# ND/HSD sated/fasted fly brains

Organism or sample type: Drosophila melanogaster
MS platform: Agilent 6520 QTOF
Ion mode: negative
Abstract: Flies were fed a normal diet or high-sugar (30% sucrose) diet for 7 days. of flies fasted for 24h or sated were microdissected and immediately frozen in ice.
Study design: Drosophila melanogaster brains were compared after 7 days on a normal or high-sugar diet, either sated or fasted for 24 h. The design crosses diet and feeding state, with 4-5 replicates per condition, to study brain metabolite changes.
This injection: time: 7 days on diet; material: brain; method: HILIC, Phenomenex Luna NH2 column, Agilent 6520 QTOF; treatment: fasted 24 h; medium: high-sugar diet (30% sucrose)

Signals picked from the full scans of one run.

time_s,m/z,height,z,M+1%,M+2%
1309,272.879,1.3e3,-,-,-
1312,306.076,8.8e2,-,-,-
1312,208.070,8.4e2,-,-,-
1313,1000.924,1.3e3,-,-,-
1313,501.835,6.9e2,-,-,-
1314,255.233,1.1e3,-,-,-
1314,350.854,6.4e2,-,-,-
1315,364.889,1.1e3,-,-,-
1315,413.873,8.6e2,-,-,-
1315,415.869,7.5e2,-,-,-
1316,184.986,1.1e3,-,-,-
1316,254.907,1.1e3,-,-,-
1317,165.135,1.1e3,-,-,-
1317,198.955,9.7e2,-,-,-
1317,212.913,9.6e2,-,-,-
1317,431.833,7.1e2,-,-,-
1317,371.978,6.8e2,-,-,-
1318,175.953,6.9e2,-,-,-
1319,330.905,1.4e3,-,-,-
1319,656.799,9.5e2,-,-,-
1320,176.977,7.4e2,-,-,-
1320,283.264,6.6e2,-,-,-
1321,196.908,1.6e3,-,-,-
1321,390.866,1.0e3,-,-,-
1321,413.880,1.0e3,-,-,-
1321,176.980,9.4e2,-,-,-
1322,490.799,1.3e3,-,-,-
1322,252.926,1.2e3,-,-,-
1322,233.045,8.7e2,-,-,-
1322,270.930,8.2e2,-,-,-
1322,313.899,8.0e2,-,-,-
1322,314.897,7.8e2,-,-,-
1323,658.792,6.5e2,-,-,-
1324,259.921,1.7e3,-,-,-
1324,150.938,1.3e3,-,-,-
1324,354.854,1.0e3,-,-,-
1324,416.870,8.2e2,-,-,-
1325,413.825,8.2e2,-,-,-
1325,455.831,7.6e2,-,-,-
1325,520.848,7.2e2,-,-,-
1325,141.015,6.6e2,-,-,-
1327,577.819,1.1e3,-,-,-
1327,260.920,1.1e3,-,-,-
1327,655.795,6.4e2,-,-,-
1328,114.927,1.2e3,-,-,-
1328,380.990,7.8e2,-,-,-
1330,497.897,1.1e3,-,-,-
1331,533.809,1.1e3,-,-,-
1331,325.935,9.1e2,-,-,-
1331,557.864,8.9e2,-,-,-
1331,419.921,8.7e2,-,-,-
1332,517.852,1.2e3,-,-,-
1332,371.868,9.5e2,-,-,-
1333,98.953,1.1e3,-,-,-
1333,287.911,1.1e3,-,-,-
1333,383.899,9.7e2,-,-,-
1333,461.874,8.0e2,-,-,-
1333,285.044,6.4e2,-,-,-
1335,252.922,1.2e3,-,-,-
1336,354.853,9.8e2,-,-,-
1336,324.934,8.8e2,-,-,-
1338,379.912,6.6e2,-,-,-
1339,214.915,1.8e3,-,-,-
1339,186.979,9.9e2,-,-,-
1339,374.858,8.2e2,-,-,-
1339,152.933,7.2e2,-,-,-
1339,640.783,6.6e2,-,-,-
1340,306.076,8.0e2,-,-,-
1341,455.836,9.3e2,-,-,-
1342,196.908,9.9e2,-,-,-
1343,415.875,1.1e3,-,-,-
1345,596.799,6.4e2,-,-,-
1346,517.849,1.4e3,-,-,-
1346,354.857,1.2e3,-,-,-
1346,143.107,1.1e3,-,-,-
1346,399.862,9.6e2,-,-,-
1346,534.940,7.0e2,-,-,-
1347,441.871,1.0e3,-,-,-
1347,141.016,6.9e2,-,-,-
1347,491.803,6.5e2,-,-,-
1348,254.906,1.5e3,-,-,-
1348,196.903,9.7e2,-,-,-
1349,186.976,1.4e3,-,-,-
1349,655.797,6.4e2,-,-,-
1350,276.877,7.8e2,-,-,-
1350,287.915,7.2e2,-,-,-
1352,380.904,1.2e3,-,-,-
1352,311.905,1.1e3,-,-,-
1352,233.042,8.9e2,-,-,-
1353,343.996,1.9e3,-,-,-
1353,330.900,1.1e3,-,-,-
1353,314.890,9.7e2,-,-,-
1353,306.076,9.3e2,-,-,-
1353,235.921,6.8e2,-,-,-
1356,150.942,1.0e3,-,-,-
1356,253.021,6.7e2,-,-,-
1358,455.833,1.3e3,-,-,-
1358,612.785,1.0e3,-,-,-
1358,595.786,8.5e2,-,-,-
1358,408.862,6.8e2,-,-,-
1359,59.015,6.9e2,-,-,-
1360,157.124,1.5e3,-,-,-
1360,353.858,1.1e3,-,-,-
1361,372.863,1.6e3,-,-,-
1362,550.767,6.9e2,-,-,-
1363,390.868,1.4e3,-,-,-
1363,503.999,1.1e3,-,-,-
1363,463.021,1.0e3,-,-,-
1363,442.869,9.7e2,-,-,-
1363,94.981,9.0e2,-,-,-
1364,519.019,1.3e3,-,-,-
1364,478.996,1.1e3,-,-,-
1364,463.974,1.0e3,-,-,-
1364,432.829,9.5e2,-,-,-
1364,198.952,8.8e2,-,-,-
1364,448.004,7.8e2,-,-,-
1365,291.086,9.6e2,-,-,-
1365,208.069,7.1e2,-,-,-
1366,392.853,6.4e2,-,-,-
1367,413.858,1.3e3,-,-,-
1367,339.898,8.0e2,-,-,-
1367,306.079,6.7e2,-,-,-
1368,455.837,1.2e3,-,-,-
1368,613.784,7.0e2,-,-,-
1368,191.020,7.0e2,-,-,-
1369,313.902,7.2e2,-,-,-
1370,176.931,1.6e3,-,-,-
1370,456.962,8.3e2,-,-,-
1370,550.766,7.4e2,-,-,-
1371,1002.921,1.1e3,-,-,-
1371,983.997,8.7e2,-,-,-
1371,595.789,7.7e2,-,-,-
1372,658.790,7.6e2,-,-,-
1373,413.875,1.2e3,-,-,-
1373,596.804,9.0e2,-,-,-
1374,212.915,1.1e3,-,-,-
1374,399.865,9.0e2,-,-,-
1375,639.776,8.1e2,-,-,-
1375,171.139,6.9e2,-,-,-
1376,344.074,1.0e3,-,-,-
1377,502.836,7.6e2,-,-,-
1377,255.092,7.1e2,-,-,-
1378,492.801,6.9e2,-,-,-
1379,254.957,9.2e2,-,-,-
1380,536.806,2.0e3,1,38,-
1380,272.882,1.5e3,-,-,-
1380,313.898,6.5e2,-,-,-
1382,364.889,1.2e3,-,-,-
1382,390.865,1.1e3,-,-,-
1382,235.919,7.4e2,-,-,-
1383,285.049,6.5e2,-,-,-
1384,520.851,1.2e3,-,-,-
1384,198.953,8.6e2,-,-,-
1384,426.026,7.2e2,-,-,-
1384,516.805,7.0e2,-,-,-
1384,285.045,6.8e2,-,-,-
1384,381.901,6.7e2,-,-,-
1385,354.853,1.2e3,-,-,-
1385,314.890,1.0e3,-,-,-
1385,595.012,1.0e3,-,-,-
1386,413.825,1.3e3,-,-,-
1386,186.975,1.2e3,-,-,-
1386,275.880,7.5e2,-,-,-
1386,329.030,6.9e2,-,-,-
1387,330.904,1.6e3,-,-,-
1387,491.799,7.1e2,-,-,-
1387,208.070,6.9e2,-,-,-
1388,288.909,1.8e3,-,-,-
1388,656.787,1.7e3,-,-,-
1388,252.924,1.5e3,-,-,-
1388,560.812,9.5e2,-,-,-
1388,175.954,7.4e2,-,-,-
1388,595.787,7.4e2,-,-,-
1389,196.905,1.3e3,-,-,-
1389,155.061,1.1e3,-,-,-
1389,658.784,7.0e2,-,-,-
1390,457.829,1.7e3,-,-,-
1390,152.933,8.2e2,-,-,-
1390,516.800,7.5e2,-,-,-
1390,271.880,6.6e2,-,-,-
1391,431.835,7.2e2,-,-,-
1391,452.830,7.2e2,-,-,-
1391,287.911,7.0e2,-,-,-
1392,295.887,6.8e2,-,-,-
1392,456.970,6.5e2,-,-,-
1393,338.986,2.0e3,-,-,-
1393,517.855,1.8e3,-,-,-
1394,212.913,1.2e3,-,-,-
1394,655.788,9.4e2,-,-,-
1395,442.870,1.1e3,-,-,-
1395,339.895,1.0e3,-,-,-
1396,285.049,8.4e2,-,-,-
1396,306.077,8.1e2,-,-,-
1396,253.020,7.0e2,-,-,-
1397,208.072,7.5e2,-,-,-
1398,332.889,6.6e2,-,-,-
1399,550.772,6.8e2,-,-,-
1399,683.794,6.4e2,-,-,-
1400,276.927,6.7e2,-,-,-
1401,196.909,1.2e3,-,-,-
1401,276.878,7.2e2,-,-,-
1402,176.929,1.5e3,-,-,-
1402,691.976,9.6e2,-,-,-
1402,501.842,7.8e2,-,-,-
1403,330.905,1.6e3,-,-,-
1403,176.979,8.8e2,-,-,-
1403,198.956,8.7e2,-,-,-
1405,372.861,1.3e3,-,-,-
1406,330.845,7.2e2,-,-,-
1407,260.514,1.0e3,-,-,-
1407,295.886,7.5e2,-,-,-
1408,254.908,1.5e3,-,-,-
1408,276.933,8.5e2,-,-,-
1408,276.884,7.0e2,-,-,-
1409,413.823,1.3e3,-,-,-
1409,308.507,1.2e3,3,33,-
1409,637.785,9.7e2,-,-,-
1409,1030.012,9.2e2,-,-,-
1410,734.770,9.4e2,-,-,-
1411,314.894,1.1e3,-,-,-
1411,390.866,1.1e3,-,-,-
1411,683.785,7.5e2,-,-,-
1412,595.784,9.4e2,-,-,-
1412,640.782,8.5e2,-,-,-
1412,313.899,7.2e2,-,-,-
1413,233.044,8.8e2,-,-,-
1413,691.976,8.7e2,-,-,-
1413,255.232,7.9e2,-,-,-
1415,196.905,1.5e3,-,-,-
1415,596.814,1.3e3,-,-,-
1415,350.851,6.5e2,-,-,-
1416,399.861,1.2e3,-,-,-
1417,208.070,8.5e2,-,-,-
1417,400.862,7.2e2,-,-,-
1418,372.862,1.6e3,-,-,-
1418,235.918,8.1e2,-,-,-
1418,681.792,7.3e2,-,-,-
1418,176.978,7.0e2,-,-,-
1418,319.887,6.4e2,-,-,-
1420,253.017,6.4e2,-,-,-
1421,734.769,9.9e2,1,67,-
1421,275.882,8.5e2,-,-,-
1421,550.768,7.4e2,-,-,-
1422,880.029,1.1e3,-,-,-
1422,343.998,1.0e3,-,-,-
1422,553.818,9.9e2,-,-,-
1422,716.761,7.1e2,-,-,-
1423,380.904,1.6e3,-,-,-
1423,499.842,1.4e3,-,-,-
1423,212.913,1.0e3,-,-,-
1423,276.928,7.0e2,-,-,-
1423,291.087,6.7e2,-,-,-
1423,431.831,6.7e2,-,-,-
1423,559.806,6.5e2,-,-,-
1424,214.914,2.0e3,-,-,-
1424,551.811,6.6e2,-,-,-
1425,272.883,1.2e3,-,-,-
1425,374.850,1.1e3,1,33,-
1425,700.797,8.8e2,-,-,-
1425,537.804,8.7e2,-,-,-
1425,759.770,7.1e2,-,-,-
1425,330.843,6.5e2,-,-,-
1427,413.877,1.6e3,-,-,-
1427,339.900,7.9e2,-,-,-
1427,640.787,7.2e2,-,-,-
1427,672.753,6.8e2,-,-,-
1428,1002.926,1.1e3,-,-,-
1428,639.782,1.0e3,-,-,-
1428,699.796,7.6e2,-,-,-
1428,313.899,7.2e2,-,-,-
1428,171.140,7.1e2,-,-,-
1429,595.790,1.1e3,-,-,-
1429,317.889,6.9e2,-,-,-
1429,400.859,6.4e2,-,-,-
1430,176.931,1.5e3,-,-,-
1431,517.853,1.9e3,-,-,-
1431,314.889,1.2e3,-,-,-
1431,254.956,1.1e3,-,-,-
1431,255.233,9.4e2,-,-,-
1431,431.836,7.3e2,-,-,-
1432,442.015,9.1e2,-,-,-
1432,435.083,6.6e2,-,-,-
1432,581.812,6.6e2,-,-,-
1432,59.015,6.5e2,-,-,-
1433,198.956,9.4e2,-,-,-
1434,252.926,1.3e3,-,-,-
1434,637.781,7.8e2,-,-,-
1435,838.745,7.2e2,-,-,-
1435,253.022,6.9e2,-,-,-
1436,186.974,1.1e3,-,-,-
1436,270.928,8.0e2,-,-,-
1437,413.865,1.5e3,-,-,-
1437,516.797,6.8e2,-,-,-
1439,372.866,1.2e3,-,-,-
1439,639.780,1.2e3,-,-,-
1441,477.839,1.2e3,-,-,-
1441,613.786,7.8e2,-,-,-
1442,343.994,1.2e3,-,-,-
1442,176.978,7.1e2,-,-,-
1443,520.850,1.3e3,-,-,-
1443,330.842,6.6e2,-,-,-
1444,413.825,1.3e3,-,-,-
1444,186.972,1.1e3,-,-,-
1444,655.788,9.0e2,-,-,-
1444,683.785,7.6e2,-,-,-
1444,623.818,6.5e2,-,-,-
1445,390.865,9.5e2,-,-,-
1445,150.937,7.7e2,-,-,-
1445,291.084,6.9e2,-,-,-
1446,477.843,1.7e3,-,-,-
1446,176.932,1.3e3,-,-,-
1446,353.857,1.2e3,-,-,-
1446,595.792,8.9e2,-,-,-
1446,350.854,6.5e2,-,-,-
1448,330.906,1.3e3,-,-,-
1449,157.122,1.2e3,-,-,-
1449,597.817,7.6e2,-,-,-
1451,427.007,7.9e2,-,-,-
1451,690.761,6.4e2,-,-,-
1452,314.889,1.2e3,-,-,-
1452,143.109,6.5e2,-,-,-
1454,198.954,8.4e2,-,-,-
1454,276.880,7.5e2,-,-,-
1455,186.975,1.6e3,-,-,-
1455,252.926,1.3e3,-,-,-
1455,1002.923,1.0e3,-,-,-
1455,94.981,6.6e2,-,-,-
1456,214.916,1.5e3,-,-,-
1456,442.873,1.2e3,-,-,-
1457,501.838,1.1e3,-,-,-
1457,502.836,1.1e3,-,-,-
1457,639.786,9.5e2,-,-,-
1457,864.733,6.5e2,1,79,-
1457,431.829,6.4e2,-,-,-
1458,313.897,7.2e2,-,-,-
1459,330.902,1.2e3,-,-,-
1459,175.956,6.7e2,-,-,-
1459,176.976,6.4e2,-,-,-
1460,399.859,1.1e3,-,-,-
1460,595.799,7.2e2,-,-,-
1461,379.908,1.1e3,-,-,-
1461,700.799,8.6e2,-,-,-
1464,374.855,1.4e3,-,-,-
1464,233.044,9.0e2,-,-,-
1465,197.038,1.3e3,-,-,-
1465,431.834,6.4e2,-,-,-
1465,426.024,6.4e2,-,-,-
1466,212.912,1.1e3,-,-,-
1466,176.980,8.1e2,-,-,-
1466,143.106,6.8e2,-,-,-
1466,559.809,6.7e2,-,-,-
1467,214.914,1.9e3,-,-,-
1467,254.905,1.7e3,-,-,-
1467,272.882,1.3e3,-,-,-
1467,339.896,1.1e3,-,-,-
1467,700.795,1.0e3,-,-,-
1467,390.867,1.0e3,-,-,-
1467,839.740,6.7e2,-,-,-
1467,168.961,6.4e2,-,-,-
1468,358.880,1.6e3,-,-,-
1468,260.918,1.4e3,-,-,-
1468,212.916,1.1e3,-,-,-
1468,271.879,7.8e2,-,-,-
1468,613.780,7.0e2,-,-,-
1469,314.901,1.2e3,-,-,-
1469,516.806,7.3e2,-,-,-
1469,208.071,6.4e2,-,-,-
1470,275.881,8.2e2,-,-,-
1470,364.887,8.1e2,-,-,-
1470,208.068,7.6e2,-,-,-
1470,699.784,6.9e2,-,-,-
1470,337.058,6.9e2,-,-,-
1471,176.046,1.1e3,-,-,-
1471,838.743,8.7e2,-,-,-
1472,196.906,1.5e3,-,-,-
1472,499.845,1.4e3,-,-,-
1472,345.014,6.6e2,-,-,-
1473,441.871,1.7e3,-,-,-
1473,622.823,1.3e3,-,-,-
1473,759.767,7.7e2,-,-,-
1474,319.887,6.5e2,-,-,-
1475,681.791,8.3e2,-,-,-
1475,516.801,7.6e2,-,-,-
1475,332.888,7.1e2,-,-,-
1475,674.790,6.5e2,-,-,-
1476,658.791,1.1e3,-,-,-
1476,276.929,7.7e2,-,-,-
1476,543.848,6.5e2,-,-,-
1477,285.047,7.9e2,-,-,-
1477,295.886,7.1e2,-,-,-
1477,276.933,6.8e2,-,-,-
1478,452.827,8.6e2,-,-,-
1478,168.963,7.3e2,-,-,-
1478,1034.985,6.6e2,-,-,-
1478,559.808,6.4e2,-,-,-
1479,705.994,1.4e3,-,-,-
1479,314.889,1.0e3,-,-,-
1479,700.789,9.4e2,-,-,-
1479,198.952,7.7e2,-,-,-
1479,581.811,6.6e2,-,-,-
